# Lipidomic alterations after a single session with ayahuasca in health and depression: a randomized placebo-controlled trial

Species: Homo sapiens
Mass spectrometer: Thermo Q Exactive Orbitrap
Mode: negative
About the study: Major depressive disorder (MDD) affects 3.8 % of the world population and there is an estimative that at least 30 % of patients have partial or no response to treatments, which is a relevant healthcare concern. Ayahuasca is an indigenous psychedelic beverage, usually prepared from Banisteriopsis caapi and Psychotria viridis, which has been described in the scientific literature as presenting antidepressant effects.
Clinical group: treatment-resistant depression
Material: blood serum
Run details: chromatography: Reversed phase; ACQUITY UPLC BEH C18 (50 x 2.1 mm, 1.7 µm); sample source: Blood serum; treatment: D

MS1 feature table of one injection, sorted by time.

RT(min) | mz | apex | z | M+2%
7.11 | 530.3014 | 2.5e5 | 1 | -
7.11 | 161.0455 | 1.8e5 | - | -
7.11 | 541.3347 | 1.5e5 | - | -
7.11 | 301.0105 | 1.0e5 | - | -
7.12 | 597.2173 | 1.3e5 | - | -
7.12 | 652.3232 | 1.1e5 | - | -
7.12 | 171.0200 | 1.0e5 | - | -
7.12 | 154.9439 | 1.0e5 | - | -
7.13 | 393.2777 | 5.2e5 | 1 | -
7.13 | 403.3064 | 1.5e5 | - | -
7.13 | 375.1661 | 1.4e5 | - | -
7.13 | 243.9529 | 9.5e4 | - | -
7.15 | 508.8125 | 9.3e4 | - | -
7.16 | 442.8665 | 1.2e5 | - | -
7.17 | 141.0220 | 2.6e5 | - | -
7.17 | 140.9128 | 1.6e5 | - | -
7.17 | 299.1498 | 1.2e5 | - | -
7.17 | 136.8629 | 1.0e5 | - | -
7.17 | 347.8782 | 9.6e4 | - | -
7.19 | 465.2796 | 1.8e5 | - | -
7.21 | 190.8945 | 2.1e5 | - | -
7.21 | 543.2296 | 1.2e5 | - | -
7.21 | 209.0043 | 1.2e5 | - | -
7.22 | 236.9531 | 1.2e5 | - | -
7.23 | 433.9552 | 1.5e5 | - | -
7.23 | 508.3563 | 1.2e5 | - | -
7.23 | 316.9246 | 1.0e5 | - | -
7.23 | 418.9127 | 9.3e4 | - | -
7.24 | 217.0868 | 1.3e5 | - | -
7.26 | 217.0897 | 1.2e5 | - | -
7.27 | 233.9785 | 9.5e4 | - | -
7.28 | 127.0400 | 1.4e5 | - | -
7.28 | 662.3645 | 1.1e5 | - | -
7.28 | 204.0263 | 9.8e4 | - | -
7.29 | 217.0140 | 3.1e5 | - | -
7.30 | 146.9610 | 1.4e5 | - | -
7.34 | 141.0238 | 2.2e5 | - | -
7.34 | 290.9057 | 1.0e5 | - | -
7.35 | 141.0113 | 2.8e5 | - | -
7.35 | 146.9603 | 1.8e5 | - | -
7.35 | 217.0177 | 1.3e5 | - | -
7.36 | 140.9720 | 1.3e5 | - | -
7.36 | 816.5757 | 1.0e5 | - | -
7.39 | 165.0407 | 1.2e5 | - | -
7.40 | 345.1555 | 1.0e5 | - | -
7.40 | 117.0557 | 9.7e4 | - | -
7.41 | 122.0328 | 1.0e5 | - | -
7.41 | 285.2073 | 9.6e4 | - | -
7.42 | 252.9787 | 2.2e5 | - | -
7.42 | 125.8999 | 1.2e5 | - | -
7.42 | 169.0169 | 9.8e4 | - | -
7.45 | 673.4314 | 1.6e5 | - | -
7.45 | 216.9181 | 1.4e5 | - | -
7.45 | 231.0872 | 1.3e5 | - | -
7.45 | 213.0154 | 1.3e5 | - | -
7.45 | 843.5944 | 1.2e5 | - | -
7.45 | 257.1030 | 9.7e4 | - | -
7.45 | 175.0975 | 9.7e4 | - | -
7.46 | 163.0400 | 1.1e5 | - | -
7.46 | 641.5715 | 1.1e5 | - | -
7.46 | 259.1189 | 1.1e5 | - | -
7.46 | 156.9809 | 1.0e5 | - | -
7.46 | 375.1662 | 9.4e4 | - | -
7.46 | 225.1134 | 9.3e4 | - | -
7.47 | 618.2985 | 5.4e5 | 1 | 19
7.47 | 491.2442 | 5.0e5 | - | -
7.47 | 591.2796 | 5.0e5 | 1 | 44
7.47 | 471.2808 | 3.8e5 | - | -
7.47 | 513.3024 | 2.9e5 | - | -
7.47 | 437.2759 | 1.8e5 | - | -
7.47 | 531.2844 | 1.7e5 | 1 | -
7.47 | 400.3067 | 1.6e5 | - | -
7.47 | 689.5567 | 1.5e5 | - | -
7.47 | 407.2653 | 1.5e5 | - | -
7.47 | 381.0326 | 1.4e5 | - | -
7.47 | 194.9280 | 1.1e5 | - | -
7.48 | 445.2565 | 2.8e5 | - | -
7.48 | 141.0223 | 2.7e5 | - | -
7.48 | 104.3318 | 1.7e5 | - | -
7.48 | 555.3019 | 1.2e5 | - | -
7.48 | 341.1962 | 1.1e5 | - | -
7.50 | 541.3234 | 2.6e5 | - | -
7.50 | 136.8630 | 1.3e5 | - | -
7.50 | 183.0330 | 1.3e5 | - | -
7.50 | 565.2682 | 1.2e5 | - | -
7.50 | 639.2640 | 1.0e5 | - | -
7.50 | 497.3152 | 1.0e5 | - | -
7.51 | 250.9814 | 5.0e5 | - | -
7.51 | 217.0138 | 2.8e5 | - | -
7.51 | 134.8651 | 1.8e5 | - | -
7.51 | 141.0616 | 1.5e5 | - | -
7.51 | 515.2994 | 1.3e5 | - | -
7.51 | 126.9871 | 1.2e5 | - | -
7.51 | 431.2296 | 1.2e5 | - | -
7.51 | 300.2624 | 1.2e5 | - | -
7.51 | 485.2127 | 1.0e5 | - | -
7.51 | 483.3100 | 1.0e5 | - | -
7.51 | 165.0191 | 9.7e4 | - | -
7.52 | 141.0111 | 3.0e5 | - | -
7.52 | 132.8678 | 2.7e5 | - | -
7.52 | 282.9711 | 1.7e5 | - | -
7.52 | 329.1606 | 1.5e5 | - | -
7.52 | 173.1182 | 1.4e5 | - | -
7.52 | 514.3039 | 1.3e5 | - | -
7.52 | 434.9319 | 1.3e5 | - | -
7.52 | 245.1029 | 1.2e5 | - | -
7.52 | 381.3372 | 1.1e5 | - | -
7.52 | 281.9737 | 1.0e5 | - | -
7.52 | 343.1761 | 1.0e5 | - | -
7.52 | 594.2778 | 9.3e4 | - | -
7.53 | 330.9468 | 1.2e5 | - | -
7.53 | 390.9140 | 1.2e5 | - | -
7.53 | 325.3112 | 9.5e4 | - | -
7.55 | 255.9606 | 1.1e5 | - | -
7.55 | 178.9631 | 1.1e5 | - | -
7.56 | 276.9429 | 1.4e5 | - | -
7.56 | 539.3449 | 1.1e5 | - | -
7.57 | 141.0236 | 2.9e5 | - | -
7.58 | 364.9279 | 9.5e4 | - | -
7.59 | 393.9046 | 1.2e5 | - | -
7.59 | 112.0015 | 1.0e5 | - | -
7.60 | 197.9631 | 1.7e5 | - | -
7.62 | 146.9597 | 1.7e5 | - | -
7.62 | 469.8848 | 1.5e5 | - | -
7.63 | 236.9530 | 1.2e5 | - | -
7.63 | 142.9097 | 9.4e4 | - | -
7.64 | 125.0432 | 1.2e5 | - | -
7.64 | 336.8936 | 1.1e5 | - | -
7.64 | 433.9551 | 1.1e5 | - | -
7.65 | 217.0116 | 1.8e5 | - | -
7.66 | 375.8942 | 1.4e5 | - | -
7.66 | 512.8378 | 9.4e4 | - | -
7.68 | 141.0532 | 1.7e5 | - | -
7.68 | 271.1188 | 1.1e5 | - | -
7.68 | 241.1807 | 1.0e5 | - | -
7.69 | 146.9719 | 1.6e5 | - | -
7.69 | 442.8662 | 1.3e5 | - | -
7.69 | 131.0349 | 1.0e5 | - | -
7.70 | 148.9701 | 3.1e5 | - | -
7.70 | 140.9724 | 1.3e5 | - | -
7.70 | 352.9487 | 1.1e5 | - | -
7.71 | 209.9689 | 5.6e5 | - | -
7.71 | 233.9786 | 1.0e5 | - | -
7.71 | 227.0925 | 1.0e5 | - | -
7.73 | 157.0505 | 1.2e5 | - | -
7.74 | 125.9002 | 1.6e5 | - | -
7.74 | 243.1601 | 9.7e4 | - | -
7.75 | 146.9601 | 1.4e5 | - | -
7.75 | 141.0251 | 1.2e5 | - | -
7.75 | 141.0627 | 1.2e5 | - | -
7.75 | 230.0281 | 9.6e4 | - | -
7.77 | 430.8351 | 1.3e5 | - | -
7.77 | 435.8607 | 1.2e5 | - | -
7.77 | 217.1080 | 9.6e4 | - | -
7.80 | 141.0112 | 2.5e5 | - | -
7.82 | 259.1188 | 9.9e4 | - | -
7.83 | 406.9361 | 1.3e5 | - | -
7.83 | 385.9705 | 1.1e5 | - | -
7.85 | 304.9641 | 1.4e5 | - | -
7.85 | 146.9602 | 1.4e5 | - | -
7.86 | 129.0193 | 1.4e5 | - | -
7.86 | 125.0971 | 1.4e5 | - | -
7.86 | 141.0614 | 1.2e5 | - | -
7.86 | 316.9245 | 1.0e5 | - | -
7.87 | 387.0257 | 1.2e5 | - | -
7.88 | 225.1131 | 1.1e5 | - | -
7.88 | 341.1960 | 1.0e5 | - | -
7.90 | 343.1759 | 1.1e5 | - | -
7.91 | 289.9086 | 1.2e5 | - | -
7.92 | 580.3622 | 3.6e5 | 1 | -
7.92 | 112.0015 | 9.4e4 | - | -
7.93 | 410.1625 | 1.2e5 | - | -
7.93 | 549.2588 | 1.1e5 | - | -
7.94 | 567.2242 | 3.3e5 | - | -
7.94 | 216.9945 | 1.9e5 | - | -
7.94 | 298.2468 | 1.2e5 | - | -
7.94 | 157.0505 | 1.1e5 | - | -
7.96 | 599.2149 | 1.9e5 | - | -
7.96 | 465.0416 | 1.7e5 | - | -
7.96 | 275.1502 | 9.9e4 | - | -
7.96 | 149.0094 | 9.4e4 | - | -
7.97 | 275.0263 | 1.3e5 | - | -
7.97 | 512.8380 | 1.1e5 | - | -
7.97 | 246.9941 | 1.0e5 | - | -
7.97 | 375.2028 | 1.0e5 | - | -
7.98 | 412.8956 | 1.6e5 | - | -
7.98 | 470.2603 | 1.6e5 | - | -
7.98 | 431.2280 | 1.2e5 | - | -
7.98 | 302.9990 | 1.1e5 | - | -
7.98 | 132.9234 | 1.1e5 | - | -
7.98 | 255.1238 | 1.0e5 | - | -
7.98 | 229.1444 | 9.7e4 | - | -
7.99 | 300.0809 | 1.5e5 | - | -
7.99 | 363.2022 | 1.1e5 | - | -
8.01 | 621.2075 | 1.3e5 | - | -
8.01 | 415.2333 | 1.2e5 | - | -
8.01 | 257.2396 | 1.2e5 | - | -
8.01 | 459.2604 | 9.6e4 | - | -
8.01 | 256.9462 | 9.5e4 | - | -
8.02 | 467.2862 | 3.3e5 | - | -
